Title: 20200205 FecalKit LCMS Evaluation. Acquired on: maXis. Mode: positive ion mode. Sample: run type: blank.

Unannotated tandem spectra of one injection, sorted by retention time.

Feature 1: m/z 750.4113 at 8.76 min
147.0897: 128 | 161.1110: 96 | 173.1082: 77 | 255.1952: 167 | 466.2986: 71 | 467.3041: 99 | 647.5430: 80 | 676.5662: 170 |
694.5794: 256 | 695.3513: 98 | 695.5763: 126 | 709.3823: 999 | 710.3853: 357 | 711.3865: 410 | 712.3829: 112 | 736.5925: 79 |
747.4861: 74 | 747.5915: 87

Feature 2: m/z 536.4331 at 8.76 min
107.0593: 182 | 119.0582: 374 | 121.0745: 184 | 131.0592: 180 | 137.1084: 106 | 161.1125: 149 | 171.0963: 188 | 183.0957: 106 |
185.1133: 128 | 187.1248: 119 | 197.1133: 111 | 209.1125: 164 | 267.1978: 114 | 282.2221: 102 | 444.3669: 664 | 445.3753: 202 |
533.5421: 161 | 536.4348: 999

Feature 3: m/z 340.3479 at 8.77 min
81.0380: 51 | 83.0527: 83 | 95.0559: 101 | 97.0709: 80 | 109.0729: 60 | 111.0513: 57 | 114.0621: 68 | 122.0780: 46 |
128.0794: 102 | 135.0924: 46 | 149.1114: 59 | 268.2495: 45 | 303.2948: 133 | 304.2993: 73 | 321.3035: 190 | 322.3035: 151 |
338.3336: 999 | 340.3469: 466

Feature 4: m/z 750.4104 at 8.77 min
135.0894: 73 | 147.0923: 79 | 161.1084: 142 | 255.1966: 377 | 313.2642: 106 | 464.2797: 97 | 466.2953: 74 | 647.5606: 97 |
676.5648: 143 | 693.3533: 109 | 694.3597: 68 | 694.5797: 435 | 695.5912: 124 | 709.3842: 999 | 710.3901: 394 | 711.3857: 549 |
712.3809: 137 | 748.5547: 84

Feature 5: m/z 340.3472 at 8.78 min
83.0553: 97 | 97.0734: 55 | 109.0713: 30 | 111.0892: 51 | 114.0640: 52 | 125.0708: 65 | 125.1069: 39 | 128.0831: 44 |
137.1069: 32 | 149.1069: 27 | 178.1496: 29 | 212.1810: 30 | 303.2901: 51 | 304.2932: 79 | 321.3048: 106 | 322.3040: 44 |
338.3335: 807 | 340.3459: 999

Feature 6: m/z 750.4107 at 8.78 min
159.0935: 88 | 161.1097: 76 | 165.0717: 89 | 255.1924: 200 | 353.2220: 77 | 466.2932: 94 | 676.5715: 165 | 693.3605: 213 |
694.5811: 431 | 695.3511: 92 | 695.5853: 123 | 709.3851: 999 | 710.3890: 493 | 711.3922: 479 | 712.3837: 289 | 736.5880: 123 |
737.6079: 80 | 748.6027: 81

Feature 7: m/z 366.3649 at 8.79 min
83.0548: 102 | 90.9452: 39 | 100.0449: 133 | 121.0310: 41 | 123.0147: 99 | 153.1442: 39 | 163.0939: 43 | 197.0584: 45 |
219.0308: 40 | 221.2137: 53 | 233.1758: 40 | 250.1392: 42 | 307.1316: 45 | 331.3187: 70 | 349.3281: 49 | 350.3293: 52 |
364.2030: 89 | 366.3639: 999

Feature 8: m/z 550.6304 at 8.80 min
80.9179: 21 | 95.0541: 20 | 123.0890: 20 | 147.9743: 20 | 157.0751: 26 | 191.0477: 23 | 247.2276: 34 | 265.2468: 20 |
269.2291: 20 | 294.3067: 34 | 298.3335: 100 | 299.3318: 20 | 321.1466: 20 | 547.5580: 109 | 548.4244: 21 | 548.5103: 35 |
548.5579: 104 | 550.6262: 999

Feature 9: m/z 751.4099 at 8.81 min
147.0932: 96 | 161.1102: 198 | 178.1026: 104 | 255.1949: 442 | 256.1968: 84 | 320.2203: 84 | 637.2878: 91 | 676.5635: 225 |
693.3503: 175 | 694.5750: 588 | 695.3370: 86 | 695.5773: 270 | 696.5830: 159 | 709.3832: 999 | 710.3857: 576 | 711.3851: 483 |
712.3866: 198 | 749.6021: 156

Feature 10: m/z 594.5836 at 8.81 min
121.0734: 214 | 139.0525: 234 | 206.1837: 126 | 225.1309: 154 | 236.2235: 200 | 264.2524: 862 | 282.2640: 634 | 283.2690: 168 |
292.2894: 454 | 310.2987: 191 | 311.3057: 163 | 459.2049: 126 | 546.4937: 134 | 559.5518: 171 | 576.5662: 999 | 577.5725: 291 |
591.5804: 814 | 592.5850: 354

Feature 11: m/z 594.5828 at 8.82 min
123.0158: 134 | 221.0703: 100 | 236.2178: 130 | 252.2545: 138 | 264.2555: 999 | 292.2863: 368 | 294.2644: 138 | 393.2095: 112 |
470.2563: 205 | 539.4296: 104 | 574.5197: 102 | 576.5650: 808 | 577.5667: 153 | 578.5943: 100 | 591.3969: 100 | 591.4540: 173 |
591.5737: 346 | 592.5789: 210

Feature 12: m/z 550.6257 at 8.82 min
153.1406: 41 | 158.9411: 23 | 161.1118: 21 | 212.0468: 23 | 268.2871: 38 | 284.2782: 25 | 285.1265: 28 | 294.3077: 24 |
298.3338: 65 | 299.3405: 35 | 406.2333: 21 | 423.1972: 22 | 534.5583: 27 | 547.3237: 24 | 547.4342: 27 | 547.5540: 147 |
548.5600: 112 | 550.6253: 999

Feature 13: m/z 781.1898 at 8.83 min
135.0988: 81 | 177.0719: 88 | 184.0610: 69 | 264.1667: 66 | 291.2022: 69 | 335.7112: 102 | 356.0515: 79 | 359.1624: 78 |
686.4999: 88 | 703.6381: 71 | 722.5875: 113 | 743.4765: 157 | 777.5732: 141 | 778.4345: 144 | 778.6115: 144 | 779.2758: 91 |
779.6143: 110 | 781.1892: 999

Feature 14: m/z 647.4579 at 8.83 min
135.0979: 148 | 187.0464: 107 | 215.1255: 117 | 251.2490: 110 | 262.2385: 189 | 264.2569: 441 | 293.1356: 191 | 331.2185: 130 |
429.3413: 133 | 439.4015: 120 | 447.3583: 181 | 475.4383: 127 | 524.5229: 133 | 630.5934: 145 | 644.5479: 227 | 645.5178: 171 |
645.6155: 166 | 647.4568: 999

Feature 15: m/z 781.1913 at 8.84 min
147.0914: 34 | 165.0675: 32 | 254.0681: 29 | 297.0740: 30 | 356.0676: 41 | 371.0991: 61 | 372.0952: 37 | 373.1008: 35 |
445.1164: 33 | 446.1323: 49 | 448.1020: 30 | 505.1134: 30 | 664.5253: 29 | 717.4650: 32 | 777.6127: 32 | 778.6526: 29 |
779.5577: 36 | 781.1901: 999

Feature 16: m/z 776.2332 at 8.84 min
132.0431: 195 | 147.0426: 320 | 207.0121: 442 | 223.0472: 286 | 224.0460: 356 | 281.0421: 280 | 282.0378: 228 | 297.0824: 235 |
299.0523: 436 | 313.2664: 186 | 355.0602: 999 | 357.0608: 213 | 371.0976: 201 | 415.1898: 201 | 445.1107: 277 | 475.3895: 238 |
774.5671: 235 | 774.6097: 201

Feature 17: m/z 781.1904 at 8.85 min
149.0234: 27 | 282.0379: 37 | 300.0499: 20 | 304.2193: 20 | 355.0586: 34 | 357.0596: 32 | 361.0294: 22 | 371.0919: 64 |
372.0888: 29 | 373.0886: 20 | 447.1122: 37 | 722.5926: 27 | 743.4797: 24 | 778.6268: 25 | 779.4230: 29 | 779.5654: 26 |
779.6208: 55 | 781.1892: 999

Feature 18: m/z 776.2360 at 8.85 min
149.0206: 226 | 162.8859: 433 | 207.0139: 450 | 223.0468: 564 | 266.9830: 307 | 281.0395: 365 | 284.9998: 160 | 299.0446: 313 |
300.0528: 257 | 341.0086: 388 | 355.0638: 503 | 356.0633: 288 | 371.0916: 999 | 372.0960: 257 | 429.0822: 238 | 445.1123: 236 |
446.1142: 265 | 503.1086: 234

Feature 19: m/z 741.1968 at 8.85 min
147.0422: 268 | 149.0204: 454 | 221.0687: 297 | 225.0281: 241 | 239.0794: 422 | 281.0374: 933 | 299.0478: 999 | 299.2442: 227 |
301.0496: 211 | 313.2617: 829 | 314.2691: 322 | 355.0597: 281 | 359.0134: 293 | 415.0298: 279 | 429.0894: 268 | 454.2872: 381 |
503.1025: 368 | 504.1041: 284

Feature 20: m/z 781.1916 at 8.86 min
207.0176: 24 | 225.0437: 26 | 255.1944: 23 | 266.9860: 25 | 282.0423: 23 | 283.0314: 20 | 300.0544: 21 | 355.0598: 32 |
356.0616: 32 | 357.0559: 19 | 359.0187: 20 | 371.0943: 28 | 373.1004: 29 | 445.1095: 20 | 664.5381: 20 | 777.6057: 21 |
779.6122: 41 | 781.1902: 999

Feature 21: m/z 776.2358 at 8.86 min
207.0146: 355 | 223.0466: 259 | 225.0276: 361 | 281.0370: 559 | 282.0367: 300 | 284.9924: 256 | 297.0756: 320 | 299.0549: 382 |
341.0124: 280 | 355.0609: 999 | 356.0623: 297 | 357.0571: 280 | 371.0923: 795 | 372.0898: 426 | 445.1164: 549 | 446.1260: 273 |
772.5191: 430 | 774.6002: 266

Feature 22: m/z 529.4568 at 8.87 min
109.0741: 53 | 137.0324: 61 | 140.0582: 59 | 267.1426: 67 | 268.2874: 97 | 269.2961: 63 | 273.0915: 58 | 350.7974: 68 |
362.0900: 51 | 362.9607: 55 | 367.1013: 67 | 414.3243: 63 | 486.4998: 70 | 527.2715: 91 | 527.4413: 157 | 527.4827: 92 |
527.5258: 95 | 529.4573: 999

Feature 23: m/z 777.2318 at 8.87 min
123.0178: 458 | 207.0166: 503 | 223.0534: 651 | 250.9506: 400 | 266.9879: 419 | 281.0362: 999 | 282.0356: 554 | 284.9957: 393 |
297.0659: 400 | 355.0630: 709 | 371.0948: 973 | 429.0863: 522 | 445.1043: 490 | 549.3528: 393 | 773.6028: 658 | 774.5888: 490 |
775.5745: 677 | 775.6373: 400

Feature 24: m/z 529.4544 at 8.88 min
80.9157: 80 | 81.0417: 112 | 95.0609: 135 | 96.8965: 84 | 179.0932: 87 | 184.0536: 68 | 190.8784: 71 | 219.1145: 76 |
222.9584: 65 | 284.8084: 90 | 370.1812: 63 | 526.5049: 96 | 526.5349: 99 | 527.1534: 96 | 527.1931: 104 | 527.4354: 229 |
527.5373: 102 | 529.4575: 999

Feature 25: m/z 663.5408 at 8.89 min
84.0501: 309 | 124.0525: 172 | 264.2530: 365 | 340.2220: 181 | 364.3184: 246 | 380.3240: 206 | 381.3341: 194 | 382.3406: 999 |
383.3434: 518 | 463.3546: 353 | 464.3604: 203 | 495.5135: 200 | 524.5107: 209 | 576.4606: 184 | 649.6109: 187 | 649.6416: 231 |
661.3207: 309 | 661.4501: 218

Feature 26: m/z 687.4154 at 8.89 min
107.0584: 113 | 107.9399: 109 | 181.0628: 127 | 194.9851: 122 | 246.8917: 133 | 264.2522: 120 | 302.2678: 175 | 348.3279: 115 |
415.2390: 113 | 463.3653: 142 | 653.3328: 169 | 684.5862: 155 | 684.6285: 131 | 685.4547: 198 | 685.5193: 113 | 685.5640: 431 |
685.5999: 318 | 687.4188: 999

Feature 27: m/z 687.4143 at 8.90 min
108.0605: 82 | 137.0295: 67 | 243.1616: 65 | 255.1986: 76 | 275.1104: 64 | 299.2648: 71 | 329.1431: 100 | 331.8617: 74 |
366.3365: 79 | 382.3347: 82 | 435.2866: 74 | 575.3767: 85 | 684.5643: 159 | 684.6537: 65 | 685.4413: 300 | 685.5222: 173 |
685.5638: 195 | 687.4156: 999

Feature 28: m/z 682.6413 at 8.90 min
96.0140: 150 | 147.0927: 210 | 163.1251: 228 | 173.1202: 159 | 255.1931: 327 | 256.2077: 171 | 326.2962: 144 | 358.2243: 162 |
398.3441: 159 | 414.3050: 153 | 538.5197: 999 | 539.5297: 279 | 664.6447: 165 | 679.4918: 351 | 679.8408: 147 | 680.4686: 345 |
680.5934: 690 | 682.6359: 507

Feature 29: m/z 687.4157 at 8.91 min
187.1303: 123 | 297.3189: 86 | 307.6965: 83 | 324.3078: 89 | 383.3219: 99 | 400.3195: 83 | 414.2977: 177 | 669.5616: 129 |
683.5780: 126 | 684.6083: 190 | 684.8720: 106 | 685.3729: 151 | 685.4352: 355 | 685.4675: 326 | 685.5567: 184 | 685.5981: 109 |
685.6448: 142 | 687.4188: 999

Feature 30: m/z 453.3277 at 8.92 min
83.0164: 78 | 118.0215: 68 | 120.0282: 92 | 151.0511: 74 | 172.0740: 97 | 187.0177: 730 | 195.0439: 76 | 235.1197: 109 |
239.0743: 93 | 265.0911: 70 | 317.1532: 76 | 319.1052: 92 | 363.1824: 88 | 393.1872: 78 | 451.1872: 138 | 451.2560: 146 |
451.3620: 86 | 453.3265: 999

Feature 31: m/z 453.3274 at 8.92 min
101.0295: 117 | 102.9826: 69 | 165.0288: 66 | 187.0163: 611 | 196.9672: 61 | 237.0549: 63 | 239.0761: 63 | 277.1256: 69 |
291.1112: 61 | 294.1681: 65 | 311.1721: 63 | 313.2593: 95 | 369.7178: 76 | 379.1562: 71 | 395.1631: 61 | 451.2833: 109 |
451.3471: 99 | 453.3288: 999

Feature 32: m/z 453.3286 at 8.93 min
83.0545: 87 | 85.0723: 108 | 97.0759: 76 | 137.0315: 128 | 153.0285: 83 | 154.9955: 99 | 187.0187: 748 | 219.0729: 70 |
237.1541: 76 | 239.0723: 76 | 267.0995: 106 | 313.2603: 126 | 325.1768: 74 | 383.3380: 74 | 436.4081: 123 | 451.2233: 76 |
451.3018: 81 | 453.3286: 999

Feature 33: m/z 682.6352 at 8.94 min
95.0552: 137 | 251.1688: 162 | 254.2710: 193 | 255.1931: 325 | 256.1940: 148 | 257.2067: 218 | 262.2405: 174 | 280.2446: 162 |
364.3166: 137 | 458.3130: 143 | 538.5229: 409 | 656.4681: 168 | 664.6130: 182 | 664.6302: 201 | 679.5283: 263 | 679.5753: 406 |
680.5986: 999 | 682.6299: 450

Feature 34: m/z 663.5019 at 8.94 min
85.0708: 153 | 183.0944: 179 | 264.2552: 352 | 361.1840: 153 | 364.3252: 219 | 371.3699: 212 | 380.3253: 564 | 381.3244: 319 |
382.3384: 999 | 383.3389: 395 | 384.3114: 192 | 421.2656: 159 | 463.3492: 558 | 464.3536: 212 | 565.3208: 166 | 576.4540: 289 |
577.4620: 246 | 660.5615: 441

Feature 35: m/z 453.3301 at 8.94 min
92.9989: 49 | 124.0229: 51 | 124.0648: 77 | 187.0166: 608 | 188.0202: 117 | 192.0965: 57 | 193.0630: 77 | 205.0273: 101 |
209.0628: 141 | 237.1027: 53 | 251.1156: 65 | 284.9494: 65 | 340.1726: 61 | 361.1878: 60 | 367.1628: 66 | 450.3126: 51 |
451.2170: 120 | 453.3277: 999

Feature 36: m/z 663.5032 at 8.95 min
186.0802: 162 | 253.1882: 157 | 264.2520: 292 | 309.1141: 157 | 309.2750: 231 | 311.1287: 213 | 339.2578: 174 | 365.3191: 192 |
380.3157: 292 | 381.3382: 177 | 382.3360: 999 | 383.3396: 697 | 463.3492: 399 | 464.3552: 257 | 576.4629: 331 | 648.6246: 278 |
661.4567: 201 | 661.5396: 225

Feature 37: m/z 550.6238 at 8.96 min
125.1097: 41 | 139.1220: 24 | 167.0511: 23 | 203.1242: 18 | 223.0750: 20 | 268.2825: 19 | 283.2493: 19 | 298.3335: 103 |
309.2712: 32 | 442.7692: 27 | 533.5419: 26 | 534.5410: 26 | 547.4984: 26 | 547.5546: 218 | 548.4324: 23 | 548.5138: 38 |
548.5579: 108 | 550.6264: 999

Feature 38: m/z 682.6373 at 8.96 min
121.0748: 175 | 255.1956: 259 | 262.2370: 309 | 280.2541: 196 | 298.2579: 170 | 308.7213: 190 | 380.3181: 250 | 381.2573: 178 |
538.5159: 610 | 539.5244: 315 | 662.5790: 181 | 663.5836: 208 | 665.6317: 208 | 666.5888: 175 | 679.5281: 265 | 679.6371: 300 |
680.5988: 999 | 682.6281: 752

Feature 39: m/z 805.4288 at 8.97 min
162.8861: 697 | 190.8821: 453 | 284.2899: 195 | 466.2821: 195 | 602.7446: 159 | 622.6061: 195 | 637.5128: 999 | 638.5250: 555 |
640.6243: 577 | 641.6362: 211 | 770.4899: 230 | 802.6357: 162 | 803.2240: 469 | 803.4611: 458 | 803.5615: 338 | 803.6191: 307 |
803.7433: 239 | 805.4302: 313

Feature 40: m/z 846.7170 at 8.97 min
198.2016: 108 | 262.2057: 124 | 270.2661: 145 | 282.2636: 368 | 283.2676: 148 | 300.2784: 239 | 452.3558: 162 | 630.6153: 143 |
648.6293: 218 | 666.6490: 746 | 667.6342: 129 | 684.6509: 999 | 685.6647: 312 | 686.6550: 113 | 843.4362: 127 | 843.6333: 155 |
844.5754: 145 | 846.7281: 131

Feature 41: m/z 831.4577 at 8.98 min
164.9626: 81 | 190.8842: 166 | 293.2109: 73 | 306.1634: 72 | 349.1593: 127 | 648.7101: 70 | 663.5364: 999 | 664.5301: 476 |
664.6139: 72 | 665.5276: 67 | 665.9547: 69 | 770.5350: 73 | 789.5432: 81 | 827.4084: 79 | 828.4810: 66 | 828.7431: 73 |
829.9414: 69 | 831.4575: 88

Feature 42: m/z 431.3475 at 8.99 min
105.0403: 107 | 109.0725: 121 | 123.0157: 107 | 161.0725: 162 | 165.0315: 135 | 167.0531: 340 | 178.0073: 107 | 191.0849: 162 |
192.0530: 121 | 206.0738: 104 | 207.0789: 220 | 219.0918: 132 | 221.1003: 255 | 255.1588: 102 | 295.1462: 162 | 429.3160: 261 |
429.3864: 162 | 431.3471: 999

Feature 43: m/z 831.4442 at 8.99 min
190.8810: 264 | 195.0638: 99 | 221.0946: 99 | 499.2868: 77 | 632.5451: 87 | 663.5304: 999 | 664.5303: 718 | 665.5389: 145 |
666.6337: 185 | 667.6423: 100 | 769.4666: 75 | 776.6352: 92 | 803.7354: 94 | 827.5349: 111 | 828.0588: 172 | 829.7302: 77 |
831.4383: 90 | 831.4537: 107

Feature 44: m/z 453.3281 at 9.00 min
99.0168: 11 | 123.0168: 28 | 161.0708: 10 | 187.0171: 497 | 188.0219: 71 | 263.1609: 12 | 291.1009: 16 | 293.1342: 10 |
451.1884: 13 | 451.2311: 43 | 453.3303: 999

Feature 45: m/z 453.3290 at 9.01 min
123.0151: 12 | 183.0237: 12 | 187.0163: 516 | 188.0192: 70 | 207.0834: 12 | 313.2755: 16 | 393.2259: 18 | 451.2010: 15 |
451.2999: 14 | 453.3292: 999

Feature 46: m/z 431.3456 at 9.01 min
123.0134: 85 | 151.0499: 139 | 161.0343: 157 | 161.0744: 127 | 165.0323: 81 | 165.0706: 159 | 167.0489: 599 | 177.0682: 129 |
193.0668: 125 | 196.8286: 83 | 221.0951: 83 | 299.0813: 89 | 301.2050: 93 | 377.1237: 137 | 404.3211: 123 | 429.1962: 93 |
429.3075: 103 | 431.3507: 999

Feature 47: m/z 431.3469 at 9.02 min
137.0351: 106 | 140.0443: 142 | 149.0234: 109 | 151.0513: 112 | 163.0610: 106 | 165.0338: 134 | 165.0692: 597 | 167.0540: 226 |
177.0686: 123 | 179.0487: 159 | 207.0833: 167 | 266.0839: 131 | 290.9401: 109 | 429.2386: 215 | 429.3188: 243 | 429.3727: 109 |
429.8094: 106 | 431.3482: 999

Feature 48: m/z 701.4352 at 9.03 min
149.1086: 89 | 175.1124: 123 | 177.1452: 76 | 223.0471: 108 | 282.2579: 150 | 305.1770: 74 | 323.1321: 93 | 355.0619: 74 |
417.3096: 94 | 599.2645: 81 | 680.6027: 472 | 681.6008: 190 | 698.4919: 160 | 698.5779: 139 | 699.3895: 74 | 699.4990: 126 |
699.6069: 268 | 701.4365: 999

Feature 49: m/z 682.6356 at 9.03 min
189.1401: 163 | 255.1929: 163 | 256.2000: 141 | 262.2393: 105 | 263.2408: 157 | 280.2513: 217 | 298.2581: 189 | 538.5411: 237 |
646.6158: 105 | 662.5078: 137 | 664.6290: 285 | 665.6152: 115 | 665.6521: 155 | 666.6339: 145 | 679.4501: 358 | 679.6052: 171 |
680.5967: 999 | 682.6362: 706

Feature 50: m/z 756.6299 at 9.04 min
119.0581: 180 | 121.0393: 148 | 133.0783: 124 | 147.0928: 201 | 215.1612: 129 | 255.1939: 424 | 256.1955: 234 | 394.3008: 159 |
649.5562: 118 | 676.5674: 139 | 678.5796: 198 | 694.5767: 515 | 695.5792: 301 | 696.5924: 537 | 697.5972: 278 | 698.6070: 174 |
739.6097: 186 | 754.6036: 999

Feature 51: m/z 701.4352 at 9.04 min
82.9146: 89 | 107.0550: 80 | 264.2501: 137 | 310.1466: 76 | 416.3082: 75 | 680.5976: 388 | 681.5966: 194 | 682.6144: 118 |
685.6027: 92 | 697.5936: 79 | 698.4377: 96 | 698.6107: 130 | 699.4265: 84 | 699.5220: 100 | 699.5565: 115 | 699.6031: 204 |
699.6675: 122 | 701.4333: 999

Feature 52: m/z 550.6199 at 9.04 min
83.0548: 111 | 111.0877: 79 | 264.2509: 191 | 268.2848: 377 | 284.2867: 179 | 286.3027: 95 | 294.2921: 100 | 298.3317: 402 |
299.3394: 243 | 447.3017: 78 | 459.3907: 178 | 503.5265: 175 | 533.5304: 100 | 534.5295: 152 | 547.4738: 145 | 547.5530: 999 |
548.0480: 129 | 548.5560: 669

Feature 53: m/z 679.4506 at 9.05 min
95.0543: 185 | 108.0543: 121 | 123.0140: 148 | 160.0928: 146 | 173.1129: 167 | 217.1022: 111 | 255.1921: 114 | 262.2399: 320 |
280.2552: 141 | 381.1101: 141 | 538.5137: 250 | 574.4020: 109 | 676.5616: 250 | 677.2163: 116 | 677.3791: 257 | 677.4449: 153 |
677.5103: 999 | 679.4548: 209

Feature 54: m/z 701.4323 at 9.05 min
124.1682: 57 | 255.1944: 68 | 264.2638: 68 | 319.2157: 56 | 416.3148: 107 | 655.6985: 83 | 659.4976: 75 | 680.6016: 262 |
681.6053: 210 | 682.6328: 60 | 684.6433: 57 | 696.5048: 60 | 698.5950: 159 | 699.2766: 55 | 699.3618: 83 | 699.4209: 69 |
699.4866: 80 | 701.4348: 999

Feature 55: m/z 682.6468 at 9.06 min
121.0781: 442 | 123.0147: 213 | 124.0602: 276 | 161.1112: 284 | 250.2379: 276 | 280.2538: 296 | 281.2508: 217 | 296.1397: 272 |
298.2645: 490 | 364.3212: 229 | 381.1731: 268 | 549.3099: 316 | 664.6287: 407 | 668.5556: 201 | 679.3555: 217 | 679.4824: 268 |
680.3248: 264 | 680.6071: 999

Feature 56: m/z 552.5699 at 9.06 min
111.0902: 52 | 133.0763: 23 | 159.0938: 40 | 197.1115: 21 | 268.2867: 118 | 269.2886: 33 | 284.2808: 71 | 286.2945: 36 |
298.3347: 197 | 533.5317: 29 | 534.5597: 50 | 549.2881: 35 | 549.5625: 24 | 550.5234: 29 | 550.6296: 999 | 552.5683: 202

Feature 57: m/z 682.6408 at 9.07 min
156.0791: 143 | 209.0614: 157 | 215.1581: 188 | 250.2420: 151 | 255.2029: 180 | 262.2397: 305 | 280.2510: 445 | 281.2545: 157 |
290.2751: 163 | 338.3184: 143 | 375.2989: 143 | 439.4002: 143 | 538.5189: 180 | 664.6222: 194 | 665.6226: 180 | 679.4521: 146 |
680.5065: 163 | 680.5969: 999

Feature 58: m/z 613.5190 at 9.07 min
95.0563: 134 | 115.0605: 884 | 177.0403: 193 | 237.0914: 140 | 302.2714: 129 | 325.1451: 193 | 367.1753: 187 | 369.3004: 227 |
371.0893: 157 | 399.1836: 160 | 488.1815: 145 | 567.5462: 199 | 610.3328: 227 | 610.5068: 134 | 610.5818: 235 | 611.3328: 185 |
611.5357: 999 | 613.5209: 949

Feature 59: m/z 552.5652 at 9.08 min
95.0543: 21 | 97.0725: 27 | 109.0745: 21 | 119.0595: 21 | 268.2861: 168 | 269.2884: 24 | 283.2493: 32 | 284.2824: 56 |
298.3365: 75 | 534.5590: 21 | 549.5520: 23 | 550.4135: 21 | 550.6271: 999 | 552.5693: 218

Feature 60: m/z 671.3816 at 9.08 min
122.0383: 112 | 215.1172: 112 | 261.2581: 104 | 283.2582: 108 | 295.1338: 150 | 300.2806: 104 | 322.3004: 144 | 341.1432: 119 |
360.0230: 106 | 366.3412: 656 | 392.2863: 219 | 489.4182: 114 | 668.5667: 152 | 668.6187: 250 | 669.5513: 144 | 669.5986: 133 |
669.6385: 379 | 671.3835: 999

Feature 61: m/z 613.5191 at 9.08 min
99.0511: 115 | 115.0597: 465 | 249.1469: 104 | 267.1485: 120 | 283.2461: 110 | 285.0083: 110 | 293.2051: 129 | 295.1081: 107 |
309.1603: 123 | 334.2830: 164 | 343.1558: 110 | 410.2309: 107 | 537.2590: 123 | 552.2947: 120 | 566.3419: 112 | 593.5236: 112 |
611.5408: 898 | 613.5199: 999

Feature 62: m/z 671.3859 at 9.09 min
161.1088: 134 | 282.2737: 128 | 307.1507: 82 | 338.3046: 138 | 353.1762: 83 | 366.3519: 96 | 367.3452: 82 | 392.2830: 148 |
414.2927: 126 | 416.3084: 85 | 611.5066: 80 | 667.6250: 122 | 668.5895: 126 | 668.6365: 189 | 669.3550: 91 | 669.5416: 151 |
669.6473: 211 | 671.3815: 999

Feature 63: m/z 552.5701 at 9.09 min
173.1098: 30 | 268.2846: 284 | 284.2803: 57 | 286.2892: 25 | 298.3315: 121 | 299.3376: 21 | 535.5532: 25 | 550.2955: 28 |
550.5626: 33 | 550.6263: 999 | 552.5672: 174

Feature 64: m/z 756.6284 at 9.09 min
133.0764: 138 | 147.0930: 102 | 161.1096: 177 | 173.1110: 166 | 255.1944: 520 | 537.4678: 192 | 539.4783: 139 | 649.5573: 212 |
676.5703: 161 | 677.5692: 106 | 678.5742: 204 | 694.5770: 602 | 695.5799: 194 | 696.5921: 446 | 697.5945: 242 | 736.5948: 193 |
738.6054: 153 | 754.6005: 999

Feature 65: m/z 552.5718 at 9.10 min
109.0724: 33 | 119.0593: 27 | 145.0754: 23 | 175.1270: 22 | 268.2856: 228 | 269.2868: 29 | 284.2818: 52 | 285.2873: 23 |
298.3348: 82 | 299.3357: 27 | 534.5560: 62 | 535.5633: 20 | 549.2551: 21 | 549.5750: 31 | 550.5212: 32 | 550.5596: 50 |
550.6265: 999 | 552.5696: 245

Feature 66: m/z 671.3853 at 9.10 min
191.0530: 68 | 249.1241: 71 | 256.1995: 115 | 264.2476: 92 | 322.2940: 101 | 338.3061: 88 | 366.3348: 185 | 383.1507: 114 |
383.3393: 166 | 590.6348: 68 | 650.6295: 80 | 652.5808: 74 | 668.5715: 254 | 668.6208: 289 | 669.5426: 220 | 669.6082: 152 |
669.6334: 155 | 671.3849: 999

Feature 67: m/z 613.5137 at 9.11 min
115.0631: 220 | 121.0350: 84 | 124.0599: 72 | 181.0689: 100 | 267.1067: 87 | 330.2101: 77 | 351.2856: 83 | 379.3293: 83 |
384.3232: 78 | 593.5257: 109 | 610.3622: 95 | 610.5114: 78 | 610.5569: 109 | 610.5975: 132 | 611.2892: 164 | 611.5370: 398 |
611.6086: 102 | 613.5145: 999

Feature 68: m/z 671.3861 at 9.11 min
145.0361: 169 | 177.1074: 213 | 261.1696: 176 | 282.2622: 176 | 338.3082: 417 | 339.3084: 234 | 366.3387: 576 | 367.3425: 213 |
383.3373: 244 | 399.1959: 207 | 650.6436: 322 | 667.6107: 284 | 668.6352: 619 | 668.6910: 362 | 669.5551: 291 | 669.5988: 339 |
669.6448: 207 | 671.3784: 999

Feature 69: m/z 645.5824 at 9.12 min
111.0516: 195 | 147.0954: 177 | 294.2325: 169 | 321.2478: 143 | 339.3069: 206 | 455.3044: 149 | 482.2072: 143 | 609.5620: 999 |
610.5615: 427 | 625.5448: 177 | 625.5919: 163 | 642.5765: 240 | 642.6133: 240 | 643.3335: 226 | 643.3733: 366 | 643.4521: 200 |
643.5305: 323 | 645.5844: 255

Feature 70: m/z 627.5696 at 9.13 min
115.0608: 165 | 177.1067: 165 | 201.1455: 282 | 203.1226: 147 | 215.1646: 128 | 229.1743: 144 | 266.2725: 181 | 281.1225: 156 |
321.3099: 170 | 365.3056: 142 | 571.5001: 142 | 609.5602: 474 | 610.5557: 543 | 624.0328: 495 | 624.6115: 241 | 625.3140: 339 |
625.5510: 999 | 627.5666: 335

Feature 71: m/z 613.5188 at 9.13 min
82.9153: 126 | 94.0109: 119 | 115.0598: 459 | 123.0178: 208 | 165.1113: 105 | 191.0879: 101 | 267.1024: 105 | 325.1371: 136 |
338.3117: 117 | 339.2571: 98 | 351.2824: 192 | 375.1443: 98 | 455.3417: 103 | 610.5803: 117 | 611.3230: 101 | 611.3562: 103 |
611.5566: 524 | 613.5223: 999

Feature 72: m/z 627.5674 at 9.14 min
79.0245: 131 | 115.0581: 155 | 133.0710: 200 | 165.0737: 179 | 229.1793: 142 | 339.2661: 185 | 357.3008: 155 | 365.1402: 140 |
606.6299: 125 | 608.5447: 151 | 609.5588: 790 | 610.5576: 338 | 612.5717: 134 | 624.0343: 334 | 625.3116: 377 | 625.4833: 252 |
625.5482: 999 | 625.6331: 198

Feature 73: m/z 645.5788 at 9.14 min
161.1119: 172 | 183.0452: 150 | 215.1626: 180 | 223.0818: 137 | 241.1804: 164 | 247.1503: 153 | 345.1370: 185 | 357.2646: 169 |
447.3537: 247 | 462.4298: 140 | 609.5623: 999 | 610.5677: 859 | 642.1038: 239 | 642.4802: 164 | 642.5809: 317 | 643.5107: 215 |
643.5839: 199 | 645.5814: 158

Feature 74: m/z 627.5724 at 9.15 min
97.0750: 129 | 115.0602: 145 | 151.0507: 237 | 211.1327: 160 | 321.2393: 134 | 339.2604: 195 | 473.4254: 158 | 527.4756: 114 |
607.6219: 180 | 609.5629: 999 | 610.5646: 454 | 611.5676: 169 | 624.0363: 292 | 624.5925: 123 | 624.6332: 140 | 625.5459: 639 |
625.6364: 199 | 627.5754: 300
